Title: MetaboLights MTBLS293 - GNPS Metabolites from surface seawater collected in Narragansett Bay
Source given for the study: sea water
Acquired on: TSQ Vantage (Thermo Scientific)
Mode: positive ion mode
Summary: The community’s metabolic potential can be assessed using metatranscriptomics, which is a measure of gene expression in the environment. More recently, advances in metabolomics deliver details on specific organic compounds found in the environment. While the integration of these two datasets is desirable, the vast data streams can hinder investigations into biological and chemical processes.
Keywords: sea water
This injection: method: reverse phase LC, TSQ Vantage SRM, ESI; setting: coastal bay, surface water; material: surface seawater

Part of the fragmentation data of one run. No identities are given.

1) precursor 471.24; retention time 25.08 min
  176.9087	0.149
  217.9398	1.000
  307.1912	0.201
  360.0365	0.132
  429.4864	0.237
  430.0186	0.770
  447.7554	0.159
  452.2185	0.212
  453.3842	0.274
  454.2590	0.383

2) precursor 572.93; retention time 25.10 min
  317.0379	0.318
  317.8476	0.110
  318.9331	1.000
  534.6670	0.041
  554.3851	0.047

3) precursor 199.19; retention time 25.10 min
  80.8983	0.206
  82.9499	0.204
  93.0183	0.238
  96.1144	0.262
  97.1009	0.261
  110.9387	0.290
  157.1398	0.306
  178.0549	0.249
  179.0200	0.251
  181.1258	1.000

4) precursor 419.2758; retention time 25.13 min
  293.1599	1.000
  383.1837	0.045
  401.0969	0.138

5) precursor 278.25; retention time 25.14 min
  156.0601	0.064
  170.0592	0.053
  177.0701	0.078
  184.2070	0.056
  200.9320	1.000
  208.2016	0.046
  219.1844	0.527
  236.0847	0.125
  243.1948	0.631
  261.0697	0.813

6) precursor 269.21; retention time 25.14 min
  106.9670	0.440
  155.1068	0.611
  193.8878	0.141
  194.9153	0.422
  227.0736	0.064
  227.9632	0.083
  233.2032	0.087
  241.2313	0.075
  251.0822	1.000
  254.2533	0.062

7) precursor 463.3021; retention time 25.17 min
  199.1169	0.156
  215.2329	0.123
  286.1945	0.131
  337.2283	1.000
  364.2076	0.145
  377.2897	0.239
  378.3730	0.118
  380.1614	0.217
  382.2230	0.114
  445.3469	0.417

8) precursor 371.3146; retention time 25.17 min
  128.9501	0.512
  146.9712	0.436
  227.1433	0.070
  228.1536	0.158
  240.8930	0.299
  259.0322	1.000
  329.1161	0.094
  330.2314	0.072
  353.1440	0.330
  354.2186	0.246

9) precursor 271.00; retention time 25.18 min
  165.0701	0.042
  215.0005	0.043
  225.8647	1.000
  252.1872	0.046
  253.1425	0.149
  256.1020	0.041

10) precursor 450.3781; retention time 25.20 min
  144.9769	0.095
  216.8206	0.138
  288.9962	0.243
  309.1626	0.050
  360.8517	0.133
  369.0642	0.046
  409.3571	0.065
  431.0373	0.046
  432.3042	0.154
  432.9754	1.000

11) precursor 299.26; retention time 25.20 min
  253.2969	0.164
  256.9752	0.085
  258.0396	0.057
  263.1523	0.064
  272.0159	0.045
  281.1329	1.000

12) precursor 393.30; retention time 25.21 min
  149.0187	0.259
  166.9805	0.332
  280.1301	0.435
  281.1685	1.000
  319.3680	0.204
  322.3025	0.228
  347.2089	0.331
  351.1516	0.194
  351.8148	0.251
  375.2495	0.809

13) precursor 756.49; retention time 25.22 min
  285.2840	1.000
  409.9933	0.405
  445.9940	0.436
  495.1398	0.607
  495.6529	0.737
  503.3267	0.470
  511.2378	0.928
  598.7508	0.585
  710.2794	0.512
  724.0063	0.252

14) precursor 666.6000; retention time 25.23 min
  431.2032	0.089
  440.9811	0.094
  448.1175	0.094
  467.4865	0.106
  493.1154	0.214
  551.1776	0.324
  584.2833	0.087
  607.3848	1.000
  614.3304	0.106
  648.0903	0.091

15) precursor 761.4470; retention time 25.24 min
  535.4279	1.000
  543.1489	0.045
  551.2764	0.180
  555.2347	0.042
  625.0717	0.080
  654.3675	0.105
  702.8940	0.044
  719.0781	0.062

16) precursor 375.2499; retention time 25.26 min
  213.1126	0.406
  247.8722	0.223
  249.0147	1.000
  292.0504	0.200
  293.1839	0.154
  315.0576	0.205
  319.1827	0.153
  329.0022	0.243
  346.2448	0.115
  357.2454	0.324

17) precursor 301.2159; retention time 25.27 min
  159.1400	0.043
  173.1563	0.675
  241.1486	0.043
  255.0777	1.000
  260.1309	0.072
  269.0391	0.066
  282.9836	0.616

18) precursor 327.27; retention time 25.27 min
  153.0389	0.090
  215.0163	0.408
  228.1126	0.262
  229.1431	0.254
  230.0356	0.132
  232.9584	1.000
  250.9400	0.179
  281.2253	0.100
  291.0652	0.175
  309.2268	0.988

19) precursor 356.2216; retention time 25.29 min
  176.0270	0.112
  191.0621	1.000
  274.1490	0.059
  296.1255	0.057
  301.2107	0.085
  310.2545	0.074
  314.2754	0.348
  315.2765	0.282
  331.9398	0.155
  338.0634	0.057

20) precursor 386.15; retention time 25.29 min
  369.1587	1.000

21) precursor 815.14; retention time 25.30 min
  295.2983	0.174
  460.4522	0.426
  518.2654	0.998
  588.9563	0.234
  594.6791	0.581
  689.4128	0.297
  754.7662	0.299
  759.3016	0.931
  778.4213	1.000
  787.2166	0.881

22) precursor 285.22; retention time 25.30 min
  95.0865	0.329
  108.9527	0.518
  147.0540	0.381
  159.0530	0.235
  201.1953	0.221
  229.1176	0.481
  244.1907	0.250
  248.9054	0.220
  267.1488	1.000
  270.1524	0.357

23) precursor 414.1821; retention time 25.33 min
  271.1965	0.057
  301.2430	0.266
  302.1398	0.085
  304.2841	0.053
  369.1207	1.000
  395.2972	0.195
  396.3129	0.260
  396.9394	0.341
  397.4409	0.246

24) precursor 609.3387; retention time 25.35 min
  289.2637	0.160
  373.2402	1.000
  374.2774	0.293
  484.3269	0.238
  489.4045	0.208
  527.4064	0.148
  549.3985	0.313
  563.8271	0.224
  589.6301	0.232
  592.5977	0.439

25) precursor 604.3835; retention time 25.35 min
  177.1379	0.076
  207.0675	0.594
  258.7113	0.050
  263.0917	0.529
  474.8437	1.000
  475.3601	0.053
  530.5342	0.129
  531.0551	0.317
  587.3068	0.072

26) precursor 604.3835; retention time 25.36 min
  207.1112	0.780
  208.0871	0.463
  263.0826	1.000
  264.3070	0.234
  475.0050	0.658
  475.9827	0.924
  531.1609	0.301
  531.8536	0.633
  532.3677	0.156
  576.6124	0.247

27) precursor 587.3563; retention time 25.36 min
  281.2235	0.543
  428.9002	0.459
  469.0278	0.397
  475.4678	0.748
  527.2314	1.000
  543.2895	0.722
  551.0782	0.644
  568.4562	0.447
  569.3310	0.916
  570.0953	0.533

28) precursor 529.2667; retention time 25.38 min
  279.0685	0.131
  285.2728	1.000
  303.1123	0.937
  418.7457	0.105
  487.1852	0.108
  499.2302	0.161
  510.9857	0.724
  511.5553	0.218
  514.0049	0.634
  515.0319	0.178

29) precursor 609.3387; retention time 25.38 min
  276.1187	0.309
  283.0688	0.322
  373.0232	0.516
  528.3705	0.333
  550.6663	0.648
  551.9579	0.636
  560.6309	0.339
  569.3447	1.000
  575.4341	0.541
  592.5024	0.550

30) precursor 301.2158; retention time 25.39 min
  173.1147	0.313
  174.0843	0.751
  255.1074	0.085
  256.1367	1.000
  260.1646	0.047
  283.9959	0.158

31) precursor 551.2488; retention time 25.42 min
  325.2431	1.000
  340.9535	0.168
  477.7361	0.044
  491.2478	0.050
  533.2001	0.511

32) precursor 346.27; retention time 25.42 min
  118.0407	0.109
  197.1671	0.096
  200.1710	0.521
  239.1395	0.158
  257.0194	0.361
  264.2039	1.000
  265.1901	0.195
  304.2385	0.098
  328.0026	0.137
  328.7214	0.131

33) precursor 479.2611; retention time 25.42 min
  317.1156	0.144
  318.1180	0.185
  319.2000	0.059
  367.1272	1.000
  461.1143	0.045

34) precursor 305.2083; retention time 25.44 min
  151.0070	0.696
  212.0362	0.264
  231.0585	0.311
  255.2190	0.304
  264.3164	0.309
  268.9268	0.415
  273.2874	0.349
  277.1153	0.404
  287.1981	1.000
  288.0656	0.286

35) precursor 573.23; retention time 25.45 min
  199.0404	0.073
  271.0710	0.452
  273.2228	0.060
  288.9818	0.362
  316.8920	0.202
  317.8660	0.106
  318.9176	1.000
  319.8590	0.111
  344.9976	0.580
  555.4091	0.077

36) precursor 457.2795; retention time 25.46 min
  295.1573	1.000
  439.1671	0.108

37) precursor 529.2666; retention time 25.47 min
  285.2460	0.214
  286.1367	0.345
  302.8531	0.616
  304.0743	0.409
  323.0982	0.138
  403.3105	0.154
  470.1682	0.135
  488.9341	0.205
  512.1341	1.000
  515.8354	0.475

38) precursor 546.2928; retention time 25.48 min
  303.2294	0.396
  361.0262	0.083
  415.7355	0.075
  457.0474	0.106
  487.5236	0.082
  501.2983	0.119
  511.2665	0.566
  527.3865	0.143
  528.2446	0.427
  528.9393	1.000

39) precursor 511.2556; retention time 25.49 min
  190.9925	0.311
  210.9997	0.509
  229.1664	0.563
  264.9703	0.188
  285.2239	1.000
  327.0434	0.103
  333.2856	0.480
  348.9866	0.193
  429.1280	0.188
  493.2591	0.307

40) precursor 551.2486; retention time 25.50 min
  325.1993	1.000
  326.2678	0.415
  340.9917	0.112
  470.3846	0.045
  491.1584	0.046
  533.1414	0.809
  534.1386	0.326

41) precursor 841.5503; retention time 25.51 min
  473.4022	0.356
  535.3239	0.458
  538.1849	0.426
  605.2630	0.644
  658.4662	0.344
  709.3824	0.338
  781.0082	0.545
  781.5591	0.733
  783.4493	1.000
  823.2294	0.510

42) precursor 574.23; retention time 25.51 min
  228.8150	0.094
  270.9920	1.000
  273.0015	0.078
  289.0110	0.646
  318.9514	0.364
  319.9456	0.145
  321.1299	0.100
  345.0143	0.854
  346.1320	0.183
  556.3200	0.127

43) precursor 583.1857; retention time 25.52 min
  280.9805	0.235
  285.2026	1.000
  337.0138	0.323
  355.2095	0.214
  372.1714	0.160
  372.9633	0.931
  509.0712	0.205
  522.1641	0.250
  523.0618	0.427
  565.1309	0.810

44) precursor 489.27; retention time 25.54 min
  243.1105	0.093
  311.1732	1.000
  398.3408	0.082
  408.2829	0.113
  420.8925	0.134
  429.2070	0.081
  435.0931	0.050
  452.8168	0.102
  472.1973	0.061
  479.4964	0.064

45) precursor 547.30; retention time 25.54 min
  304.1704	0.182
  471.1575	0.110
  506.3127	0.122
  512.2834	0.733
  512.9983	0.136
  514.3286	0.119
  518.6111	0.176
  528.9476	0.514
  529.7115	1.000
  530.2994	0.275

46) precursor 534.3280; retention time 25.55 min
  364.1703	0.365
  372.0879	0.901
  397.2142	1.000
  451.3714	0.314
  488.1827	0.359
  489.1626	0.308
  492.2716	0.440
  503.2538	0.436
  505.3936	0.593
  516.1769	0.546

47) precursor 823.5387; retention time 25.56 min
  439.4238	0.101
  519.2577	0.143
  583.6450	0.130
  643.4180	0.214
  678.5764	0.151
  703.2656	0.161
  740.3246	0.109
  763.2940	1.000
  783.2615	0.202
  805.4456	0.148

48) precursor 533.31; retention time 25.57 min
  379.2074	0.630
  395.0759	0.750
  407.2735	0.988
  423.1405	0.815
  465.1396	0.554
  473.1859	1.000
  491.3557	0.631
  497.2737	0.555
  515.4168	0.996
  518.0685	0.825

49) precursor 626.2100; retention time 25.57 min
  363.8999	0.321
  373.2933	1.000
  448.0012	0.305
  554.4518	0.658
  563.3380	0.427
  569.3303	0.619
  573.3019	0.338
  590.5713	0.499
  595.3996	0.580
  608.4111	0.700

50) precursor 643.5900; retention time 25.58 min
  247.3105	0.088
  315.3369	0.078
  521.0050	0.086
  563.3741	0.092
  574.2938	0.068
  575.1691	0.221
  575.7147	0.066
  605.2083	0.202
  607.1155	1.000
  607.8098	0.136

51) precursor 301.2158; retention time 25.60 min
  172.9802	0.960
  241.3046	0.049
  255.1133	1.000
  259.2056	0.040
  265.2250	0.089
  283.2770	0.244

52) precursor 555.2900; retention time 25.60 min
  200.0565	0.304
  327.2159	0.387
  386.2403	0.283
  418.7097	0.269
  448.9784	0.237
  475.1272	1.000
  495.3713	0.307
  509.4505	0.361
  536.3548	0.435
  538.3788	0.240

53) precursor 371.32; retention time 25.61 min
  111.0692	0.149
  128.8273	0.657
  146.8931	0.588
  240.7959	0.309
  259.0713	1.000
  300.9930	0.048
  328.0974	0.199
  329.0895	0.668
  353.1788	0.188
  353.8623	0.070

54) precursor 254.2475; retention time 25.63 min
  94.9991	0.051
  109.0490	0.078
  123.1637	0.056
  134.9988	0.053
  137.0852	0.063
  148.9970	0.081
  163.0914	0.085
  170.2009	0.053
  219.1077	0.882
  237.1594	1.000

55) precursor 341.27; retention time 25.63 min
  210.0437	0.213
  229.1287	0.252
  263.2430	0.317
  280.2947	0.350
  281.2331	0.285
  285.0736	0.615
  298.2291	1.000
  299.0916	0.472
  322.3273	0.200
  323.3688	0.712

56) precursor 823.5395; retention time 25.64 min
  391.4718	0.090
  532.8304	0.352
  596.3427	0.400
  688.5804	0.145
  704.4233	0.400
  764.4290	0.965
  766.2737	0.099
  784.1382	1.000
  788.8103	0.100

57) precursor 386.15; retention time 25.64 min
  329.9878	0.048
  341.1639	0.050
  342.1511	0.090
  344.9114	0.049
  367.1415	0.067
  368.1232	0.079
  369.1046	1.000
  371.1512	0.045

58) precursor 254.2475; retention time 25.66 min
  87.8731	0.359
  109.0916	0.068
  135.0633	0.112
  149.0565	0.134
  164.0242	0.102
  173.1840	0.105
  219.1414	0.410
  220.1544	0.906
  237.1658	0.778
  238.1653	1.000

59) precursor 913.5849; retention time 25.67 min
  347.1771	0.049
  405.1975	0.044
  495.2317	0.072
  596.1457	0.069
  630.5577	0.062
  631.4789	0.127
  657.4316	1.000
  659.4953	0.541
  708.9885	0.111
  853.6220	0.079

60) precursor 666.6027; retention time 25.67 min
  508.1577	0.183
  546.5815	0.194
  547.1681	0.372
  577.5222	0.191
  584.1272	0.378
  588.9661	0.266
  606.5045	0.997
  607.4085	1.000
  620.3423	0.201
  628.7105	0.287

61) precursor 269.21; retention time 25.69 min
  106.8795	0.444
  135.0172	0.091
  154.9727	0.538
  171.1713	0.060
  194.9890	0.143
  219.2228	0.120
  228.2066	0.099
  233.0997	0.071
  237.2139	0.548
  251.0647	1.000

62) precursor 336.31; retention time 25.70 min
  156.0004	0.092
  167.8635	0.081
  208.9926	0.098
  212.1328	0.093
  250.1521	0.110
  252.0960	0.142
  294.1434	0.316
  305.3258	0.111
  318.1684	0.370
  319.1229	1.000

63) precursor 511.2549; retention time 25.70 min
  201.1900	1.000
  333.1350	0.395
  400.3812	0.393
  412.0597	0.639
  414.2883	0.378
  430.4306	0.444
  467.1251	0.783
  470.8996	0.367
  494.1331	0.938
  495.1270	0.575

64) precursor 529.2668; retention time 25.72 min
  285.3541	0.639
  303.0466	0.725
  362.6514	0.186
  391.4210	0.101
  456.1541	0.111
  469.9802	0.104
  486.3818	0.111
  493.5524	0.112
  511.1886	1.000
  511.7864	0.311

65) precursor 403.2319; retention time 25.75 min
  268.8865	0.050
  272.9177	0.160
  329.0159	1.000
  361.0946	0.086
  385.1516	0.067

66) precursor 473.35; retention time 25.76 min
  295.1473	0.257
  345.3700	0.064
  390.3885	0.046
  413.2087	0.896
  431.2593	1.000
  453.6952	0.059
  455.2767	0.234
  455.9158	0.041
  456.4250	0.085

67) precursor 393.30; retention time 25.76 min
  149.0800	0.254
  150.0110	0.380
  217.0082	0.219
  281.2333	0.348
  325.1203	0.311
  335.2488	0.485
  336.9922	0.261
  366.1432	0.224
  375.2621	1.000
  377.0348	0.374

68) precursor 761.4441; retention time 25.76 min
  422.1704	0.046
  535.2676	1.000
  551.2559	0.227
  558.4785	0.078
  574.3669	0.166
  594.2472	0.079
  645.8217	0.054
  701.5177	0.096
  738.1939	0.055
  743.5411	0.097

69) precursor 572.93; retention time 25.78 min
  271.0267	0.053
  288.8789	0.055
  316.9225	0.478
  317.9615	0.118
  318.9158	1.000
  554.9633	0.043

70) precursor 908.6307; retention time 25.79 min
  306.1223	0.204
  327.0271	0.221
  440.1386	0.784
  549.5281	0.632
  635.6710	0.468
  734.5834	0.065
  873.1357	0.701
  881.9073	0.566
  889.7312	1.000
  891.2779	0.292

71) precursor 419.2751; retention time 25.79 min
  257.0921	0.128
  293.1815	1.000
  337.2795	0.081
  347.4009	0.062
  357.4398	0.073
  372.2904	0.096
  378.1946	0.083
  383.3231	0.069
  401.1860	0.225
  419.2692	0.444

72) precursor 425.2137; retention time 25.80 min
  281.1162	0.105
  356.3108	0.058
  365.1653	1.000
  366.1413	0.322
  380.1104	0.057
  384.1550	0.055
  385.0013	0.062
  407.3578	0.088
  408.2496	0.079
  409.0561	0.070

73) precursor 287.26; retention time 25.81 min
  95.0718	0.211
  170.9590	0.410
  213.1370	0.489
  218.8901	0.193
  227.1882	0.257
  241.2497	0.235
  244.9611	0.331
  245.8573	0.313
  251.1351	0.328
  269.1338	1.000

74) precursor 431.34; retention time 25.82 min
  226.9323	0.050
  295.0413	0.044
  362.7669	0.207
  385.3117	0.053
  413.2491	1.000
  413.8333	0.097

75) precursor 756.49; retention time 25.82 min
  285.1891	0.743
  347.2237	0.408
  362.2496	0.501
  388.3861	0.318
  495.2019	0.578
  511.2047	1.000
  696.3273	0.467
  698.4547	0.437
  702.0021	0.506
  713.2197	0.393

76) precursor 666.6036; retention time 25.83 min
  382.2747	0.099
  468.3035	0.093
  479.1474	0.130
  506.8080	0.064
  547.2838	0.078
  577.7432	0.114
  599.4762	0.092
  607.3107	1.000
  608.3354	0.211
  649.4586	0.177

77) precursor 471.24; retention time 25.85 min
  176.8173	0.142
  216.1073	0.095
  217.9203	0.690
  293.1512	0.172
  382.1063	0.119
  402.9258	0.090
  429.9860	1.000
  447.6638	0.243
  452.3434	0.096
  453.1226	0.257

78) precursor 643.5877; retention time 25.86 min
  336.6631	0.478
  459.0371	0.466
  488.3746	0.560
  566.8215	0.496
  576.3207	0.630
  586.1474	0.681
  587.0518	0.621
  595.3318	0.552
  598.5891	0.709
  626.1380	1.000

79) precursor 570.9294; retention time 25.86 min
  316.8885	1.000
  317.9897	0.185
  473.3198	0.040
  553.4239	0.094
  554.4069	0.055

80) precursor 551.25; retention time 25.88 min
  324.7513	0.076
  325.3289	1.000
  465.3895	0.079
  490.8181	0.096
  492.2282	0.088
  493.3572	0.107
  532.2858	0.082
  533.3163	0.583
  541.7316	0.099
  542.4714	0.090

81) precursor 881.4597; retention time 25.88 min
  521.2107	0.128
  539.2394	0.715
  677.0674	0.125
  697.4236	0.285
  723.5201	0.110
  819.8033	0.224
  823.7296	0.126
  837.6060	1.000
  863.5245	0.459
  864.4969	0.086

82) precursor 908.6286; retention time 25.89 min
  356.1590	0.698
  615.7532	0.275
  630.9153	0.313
  669.3806	0.885
  737.2217	0.861
  748.7375	1.000
  783.3702	0.277
  849.4086	0.686
  855.2114	0.245
  890.5311	0.354

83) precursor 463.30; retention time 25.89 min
  295.2396	0.248
  296.1790	0.590
  315.2153	0.288
  337.1182	1.000
  363.3314	0.251
  377.1204	0.286
  380.3128	0.520
  382.3339	0.234
  445.0065	0.481
  446.2903	0.339

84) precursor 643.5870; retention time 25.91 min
  226.2220	0.351
  334.2393	0.228
  507.3156	0.217
  508.0905	0.253
  523.4283	0.267
  551.4080	0.246
  605.2430	0.421
  607.0042	1.000
  611.0011	0.272
  625.3514	0.789

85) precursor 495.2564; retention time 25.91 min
  205.0611	0.056
  317.0830	0.105
  333.1171	0.091
  334.1343	0.264
  383.0790	1.000
  453.0782	0.077
  477.3101	0.049

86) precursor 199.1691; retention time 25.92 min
  68.9584	0.069
  80.9619	0.047
  82.9602	0.061
  97.0369	0.073
  110.9598	1.000
  181.1673	0.197

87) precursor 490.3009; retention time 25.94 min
  170.2134	0.132
  212.0895	0.277
  323.3264	0.257
  390.2712	0.122
  408.3515	0.165
  427.3945	0.125
  445.2477	0.127
  454.4484	0.157
  472.2973	0.464
  473.2565	1.000

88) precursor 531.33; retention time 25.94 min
  285.0944	0.126
  286.3231	0.166
  313.1974	0.149
  425.1876	0.297
  471.8229	0.155
  473.1685	0.353
  484.8224	0.140
  486.3094	0.211
  495.9823	0.127
  513.0607	1.000

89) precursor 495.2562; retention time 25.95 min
  157.0285	0.073
  206.0396	0.044
  317.3151	0.043
  318.1252	0.100
  333.0725	0.136
  334.0881	0.247
  335.2019	0.248
  336.3034	0.115
  383.1537	0.787
  384.1296	1.000

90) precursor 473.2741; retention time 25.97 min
  134.9516	0.147
  277.0392	0.051
  295.1715	1.000
  296.1597	0.197
  413.2884	0.076
  431.2509	0.058

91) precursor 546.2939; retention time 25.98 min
  165.0898	0.040
  302.9942	0.390
  420.8546	0.074
  486.3012	0.060
  504.4326	0.040
  505.0772	0.069
  511.2737	0.535
  527.3195	0.087
  528.7924	1.000

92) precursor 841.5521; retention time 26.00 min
  556.0352	0.071
  593.2541	0.341
  636.3613	0.101
  640.9616	0.059
  781.4036	0.153
  783.1750	1.000
  787.3826	0.075
  805.0905	0.389
  823.2840	0.547

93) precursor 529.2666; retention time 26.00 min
  286.2570	0.759
  302.9763	0.168
  303.8316	0.799
  359.1461	0.162
  457.3412	0.127
  472.2660	0.147
  500.3037	0.133
  503.2437	0.166
  511.1488	0.338
  512.2701	1.000

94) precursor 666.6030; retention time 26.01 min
  447.1290	0.112
  486.1474	0.087
  536.4069	0.118
  547.3274	0.261
  582.9000	0.116
  584.7077	0.135
  606.3455	0.721
  607.4106	1.000
  619.9926	0.229
  648.4136	0.410

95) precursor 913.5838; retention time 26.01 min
  497.4191	0.015
  630.4048	0.020
  654.9765	0.015
  657.1768	0.178
  659.3664	0.143
  751.4533	0.033
  783.3902	0.014
  840.8663	0.011
  858.9781	0.010
  913.5842	1.000

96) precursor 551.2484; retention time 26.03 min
  325.1998	1.000
  326.2432	0.418
  341.0725	0.066
  491.1275	0.047
  533.2931	0.352
  534.2349	0.219
  543.2490	0.131

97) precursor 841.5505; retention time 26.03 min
  434.7509	0.521
  452.2823	0.173
  568.1448	0.486
  585.7181	0.117
  604.8334	0.043
  782.0934	1.000
  794.5974	0.425
  796.1971	0.108
  824.4695	0.204

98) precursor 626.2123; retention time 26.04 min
  288.0798	0.651
  334.8311	0.360
  372.7208	0.348
  373.3400	1.000
  374.3762	0.525
  399.1039	0.368
  514.4274	0.274
  569.5177	0.254
  580.2209	0.463
  589.7067	0.335

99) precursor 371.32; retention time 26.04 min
  129.0180	0.349
  146.9055	0.354
  192.0448	0.152
  253.1348	0.084
  259.0855	1.000
  303.3383	0.092
  328.0313	0.102
  329.0030	0.282
  353.1036	0.203
  371.3216	0.082

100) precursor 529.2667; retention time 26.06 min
  236.1126	0.068
  285.3421	0.667
  303.1399	1.000
  421.5097	0.048
  470.9750	0.047
  510.4091	0.111
  511.1971	0.983
